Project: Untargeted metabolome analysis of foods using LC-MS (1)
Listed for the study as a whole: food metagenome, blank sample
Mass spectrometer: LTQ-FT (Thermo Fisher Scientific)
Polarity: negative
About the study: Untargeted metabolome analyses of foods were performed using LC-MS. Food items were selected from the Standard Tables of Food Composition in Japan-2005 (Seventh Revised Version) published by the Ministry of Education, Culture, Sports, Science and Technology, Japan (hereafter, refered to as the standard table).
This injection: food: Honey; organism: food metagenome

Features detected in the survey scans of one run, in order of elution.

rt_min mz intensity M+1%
46.88 789.151 7.6e3 -
46.88 591.237 7.2e3 -
46.88 507.166 6.6e3 27
46.92 370.111 8.2e3 17
46.96 273.132 1.4e4 20
46.96 190.050 7.5e3 -
46.99 727.327 1.7e4 35
46.99 532.161 6.0e3 -
47.08 552.412 6.4e3 -
47.19 690.546 1.0e4 -
47.19 613.820 9.5e3 -
47.19 552.434 6.9e3 -
47.24 515.113 4.6e4 27
47.24 353.085 1.2e4 -
47.24 613.812 9.6e3 -
47.24 690.534 9.0e3 -
47.24 789.174 7.2e3 -
47.28 347.168 1.2e4 -
47.32 531.144 1.3e4 33
47.32 391.157 7.9e3 16
47.32 477.135 6.5e3 -
47.44 361.147 1.1e4 16
47.44 447.089 9.7e3 26
47.44 341.106 8.9e3 -
47.48 690.509 7.3e3 -
47.48 463.250 6.3e3 34
47.48 613.790 6.2e3 -
47.52 471.182 2.6e4 31
47.52 461.153 6.4e3 -
47.52 425.177 6.3e3 27
47.56 539.170 6.6e3 35
47.61 589.234 1.1e4 31
47.61 387.111 1.0e4 -
47.61 409.175 7.7e3 22
47.61 613.824 6.5e3 -
47.65 393.209 1.4e4 19
47.73 225.060 4.1e4 -
47.77 351.090 8.9e3 -
47.81 613.792 8.1e3 -
47.81 789.157 6.1e3 -
